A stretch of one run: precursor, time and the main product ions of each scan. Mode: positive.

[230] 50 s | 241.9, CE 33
Big peaks (above 25% of base peak): 223.9 224.9
Mid-size peaks (5-25%): 189.0 206.8

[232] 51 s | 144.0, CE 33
Big peaks (above 25% of base peak): 83.9 144.0
Mid-size peaks (5-25%): 124.9
Small peaks (below 5%): 126.9

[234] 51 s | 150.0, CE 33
Big peaks (above 25% of base peak): 150.0
Small peaks (below 5%): 102.9 120.9 121.9 123.0 130.9 132.0 133.0

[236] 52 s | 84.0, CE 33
Big peaks (above 25% of base peak): 83.9

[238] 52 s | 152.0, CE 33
Big peaks (above 25% of base peak): 122.9 134.9
Mid-size peaks (5-25%): 124.0 133.0 152.0
Small peaks (below 5%): 89.0 106.2 132.1 136.1

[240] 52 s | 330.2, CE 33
Big peaks (above 25% of base peak): 259.1 295.0
Mid-size peaks (5-25%): 240.9 276.9 313.0
Small peaks (below 5%): 162.9 217.0 312.4

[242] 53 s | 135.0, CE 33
Big peaks (above 25% of base peak): 88.8 106.7 135.0
Mid-size peaks (5-25%): 116.0 117.0

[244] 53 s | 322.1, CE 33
Big peaks (above 25% of base peak): 278.0
Small peaks (below 5%): 261.1

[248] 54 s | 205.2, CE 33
Big peaks (above 25% of base peak): 170.0 186.0 187.0
Mid-size peaks (5-25%): 71.9 169.0 188.0
Small peaks (below 5%): 84.0 149.1 184.3

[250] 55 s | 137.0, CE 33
Big peaks (above 25% of base peak): 136.0
Mid-size peaks (5-25%): 137.0

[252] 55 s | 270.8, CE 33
Big peaks (above 25% of base peak): 136.1
Small peaks (below 5%): 253.1

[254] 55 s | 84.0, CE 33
Big peaks (above 25% of base peak): 83.8

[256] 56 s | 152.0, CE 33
Big peaks (above 25% of base peak): 151.9
Mid-size peaks (5-25%): 123.0 135.0
Small peaks (below 5%): 109.0 110.1 124.0 133.0 134.0 136.1

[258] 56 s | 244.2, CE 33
Big peaks (above 25% of base peak): 83.9 215.2
Mid-size peaks (5-25%): 85.1 144.0 199.1 216.2 227.0
Small peaks (below 5%): 82.0 175.1 213.2 225.1 226.1

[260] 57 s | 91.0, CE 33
Big peaks (above 25% of base peak): 91.0
Mid-size peaks (5-25%): 72.9
Small peaks (below 5%): 61.9 71.9 73.9

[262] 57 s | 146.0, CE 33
Big peaks (above 25% of base peak): 86.8 103.9 128.0 128.9 146.0
Mid-size peaks (5-25%): 59.9 85.9 127.2

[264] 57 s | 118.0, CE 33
Big peaks (above 25% of base peak): 71.9 118.0

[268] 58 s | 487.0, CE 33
Big peaks (above 25% of base peak): 244.1

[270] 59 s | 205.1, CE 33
Big peaks (above 25% of base peak): 170.0 186.2 187.1
Mid-size peaks (5-25%): 169.0
Small peaks (below 5%): 149.0 188.1

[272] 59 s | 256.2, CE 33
Big peaks (above 25% of base peak): 124.0

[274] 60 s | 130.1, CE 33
Big peaks (above 25% of base peak): 130.0
Mid-size peaks (5-25%): 84.8 112.0
Small peaks (below 5%): 110.8 113.0

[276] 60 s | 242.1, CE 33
Big peaks (above 25% of base peak): 224.9
Small peaks (below 5%): 223.3

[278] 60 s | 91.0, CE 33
Big peaks (above 25% of base peak): 91.0
Mid-size peaks (5-25%): 72.9

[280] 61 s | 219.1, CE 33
Big peaks (above 25% of base peak): 89.9 97.8 201.2 202.0
Mid-size peaks (5-25%): 71.8 119.9 130.0 156.0 158.0 170.0 173.0 200.4 203.2
Small peaks (below 5%): 121.9 159.1 169.3 183.1 187.0 191.0

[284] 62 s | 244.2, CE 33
Big peaks (above 25% of base peak): 83.8 215.1
Mid-size peaks (5-25%): 84.9 199.1 216.2 227.2
Small peaks (below 5%): 81.8 143.9 175.1 200.1 201.2 213.2 214.5 225.1 226.0

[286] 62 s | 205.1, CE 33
Big peaks (above 25% of base peak): 170.0 186.0 187.0
Mid-size peaks (5-25%): 169.1 188.1
Small peaks (below 5%): 84.9 145.1 149.1

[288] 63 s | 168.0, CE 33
Big peaks (above 25% of base peak): 150.0
Small peaks (below 5%): 151.0

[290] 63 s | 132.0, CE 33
Big peaks (above 25% of base peak): 132.1
Small peaks (below 5%): 68.8 87.1 112.9 114.1

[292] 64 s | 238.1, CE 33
Big peaks (above 25% of base peak): 112.9 202.8 221.1
Mid-size peaks (5-25%): 167.1 185.0 219.2 220.3
Small peaks (below 5%): 103.9 201.4

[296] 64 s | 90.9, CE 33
Big peaks (above 25% of base peak): 91.0
Mid-size peaks (5-25%): 62.0 72.7
Small peaks (below 5%): 60.9

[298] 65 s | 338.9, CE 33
Big peaks (above 25% of base peak): 170.0
Mid-size peaks (5-25%): 124.0 153.1

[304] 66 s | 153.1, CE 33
Big peaks (above 25% of base peak): 106.9 135.9
Mid-size peaks (5-25%): 125.0
Small peaks (below 5%): 153.1

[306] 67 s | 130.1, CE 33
Big peaks (above 25% of base peak): 129.8
Mid-size peaks (5-25%): 83.9
Small peaks (below 5%): 111.0 112.0

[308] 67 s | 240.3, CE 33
Big peaks (above 25% of base peak): 197.1 211.1
Mid-size peaks (5-25%): 198.1
Small peaks (below 5%): 212.2 223.1

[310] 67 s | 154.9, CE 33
Big peaks (above 25% of base peak): 108.0 136.9 138.0
Mid-size peaks (5-25%): 106.9 109.0 136.1

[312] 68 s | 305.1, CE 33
Big peaks (above 25% of base peak): 153.0
Mid-size peaks (5-25%): 136.0

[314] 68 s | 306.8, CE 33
Big peaks (above 25% of base peak): 153.1 154.1
Mid-size peaks (5-25%): 226.7 288.3 289.3
Small peaks (below 5%): 136.2 147.0 173.9 191.2 247.2 260.1 261.3 262.0 273.7 274.4 290.2 297.5

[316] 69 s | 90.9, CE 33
Big peaks (above 25% of base peak): 91.0
Mid-size peaks (5-25%): 61.8
Small peaks (below 5%): 72.9

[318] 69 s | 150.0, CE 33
Big peaks (above 25% of base peak): 104.0 131.9 133.0
Mid-size peaks (5-25%): 106.1 150.0
Small peaks (below 5%): 103.0 122.0 123.1 130.1

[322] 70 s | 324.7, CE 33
Big peaks (above 25% of base peak): 96.9 162.5 163.1 280.1 295.9 305.4 306.2 307.3
Mid-size peaks (5-25%): 161.2 192.1 199.0 213.0 242.0 253.3 259.1 261.0 263.3 268.3 271.2 277.9 288.7 292.0

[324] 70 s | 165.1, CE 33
Big peaks (above 25% of base peak): 107.0 133.0
Mid-size peaks (5-25%): 83.8 84.9 106.0 121.0 131.0 132.2
Small peaks (below 5%): 120.0 130.2 134.0

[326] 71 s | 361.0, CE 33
Big peaks (above 25% of base peak): 163.2 324.6 342.2
Mid-size peaks (5-25%): 162.3 218.9 316.3 323.4 325.3 343.2 344.1
Small peaks (below 5%): 198.9 209.1 231.0 263.0 289.0 299.4 314.1 315.0 318.1 328.5 346.8 351.9

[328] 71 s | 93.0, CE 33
Big peaks (above 25% of base peak): 93.0
Mid-size peaks (5-25%): 92.1

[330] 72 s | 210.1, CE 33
Big peaks (above 25% of base peak): 192.9
Small peaks (below 5%): 175.1 178.0

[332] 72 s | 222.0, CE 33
Big peaks (above 25% of base peak): 186.9
Mid-size peaks (5-25%): 112.9 169.0 204.0 204.8
Small peaks (below 5%): 185.9 203.4

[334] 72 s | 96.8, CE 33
Big peaks (above 25% of base peak): 96.8
Small peaks (below 5%): 69.0

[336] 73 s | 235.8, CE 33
Big peaks (above 25% of base peak): 159.1 163.1 176.3 179.0 189.0 190.0 217.1 218.1 219.1
Mid-size peaks (5-25%): 114.0 123.1 155.2 161.2 193.1 200.2 201.2 203.0 203.9 207.3 208.2 212.1 226.6

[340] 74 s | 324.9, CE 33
Big peaks (above 25% of base peak): 163.2
Mid-size peaks (5-25%): 292.1 305.4 306.4 307.4
Small peaks (below 5%): 209.9 262.4 279.2 288.4 290.0 293.1 297.1 308.4

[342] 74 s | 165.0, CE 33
Big peaks (above 25% of base peak): 106.9 132.9
Mid-size peaks (5-25%): 83.9 85.0 106.0 121.0 131.0 132.0 134.0
Small peaks (below 5%): 120.1 129.9

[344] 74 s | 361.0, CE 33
Big peaks (above 25% of base peak): 163.0 324.5 343.3
Mid-size peaks (5-25%): 161.1 162.3 218.9 264.2 314.1 325.4 342.4 344.0
Small peaks (below 5%): 105.7 164.3 168.0 252.1 258.3 265.2 280.2 316.3 317.3 329.3 338.6

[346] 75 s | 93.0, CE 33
Big peaks (above 25% of base peak): 93.0
Mid-size peaks (5-25%): 74.9
Small peaks (below 5%): 56.8

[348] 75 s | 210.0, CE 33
Big peaks (above 25% of base peak): 193.0
Mid-size peaks (5-25%): 175.0

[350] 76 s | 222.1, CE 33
Big peaks (above 25% of base peak): 186.8
Mid-size peaks (5-25%): 112.9 169.0 204.1 204.9
Small peaks (below 5%): 203.3

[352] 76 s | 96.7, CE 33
Big peaks (above 25% of base peak): 96.9
Small peaks (below 5%): 78.9

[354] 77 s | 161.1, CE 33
Big peaks (above 25% of base peak): 161.0
Small peaks (below 5%): 104.0 119.0 143.1 144.0 146.0 159.2

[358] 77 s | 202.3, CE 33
Big peaks (above 25% of base peak): 101.9
Mid-size peaks (5-25%): 62.0 146.1
Small peaks (below 5%): 102.9

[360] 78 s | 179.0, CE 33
Big peaks (above 25% of base peak): 148.0
Small peaks (below 5%): 149.8 161.0

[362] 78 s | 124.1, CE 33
Big peaks (above 25% of base peak): 107.0
Mid-size peaks (5-25%): 123.9

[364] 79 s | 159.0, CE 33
Big peaks (above 25% of base peak): 159.1
Small peaks (below 5%): 84.0 102.1 112.1 114.0 118.1 130.0 132.0 139.9 141.1 142.0 144.1

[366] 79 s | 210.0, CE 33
Big peaks (above 25% of base peak): 192.9
Mid-size peaks (5-25%): 174.9
Small peaks (below 5%): 177.9

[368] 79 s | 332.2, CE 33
Big peaks (above 25% of base peak): 314.1
Mid-size peaks (5-25%): 152.0 170.2 315.1

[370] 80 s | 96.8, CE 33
Big peaks (above 25% of base peak): 95.8 96.9

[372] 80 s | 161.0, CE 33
Big peaks (above 25% of base peak): 144.0
Mid-size peaks (5-25%): 106.1 107.0 131.8 161.0

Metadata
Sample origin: Nicotiana tabacum
Material: leaf
Strain: White Burley
Method: LC-MS positive ion mode, Thermo LTQ
Dataset: M-CMV infected Nicotiana tabacum
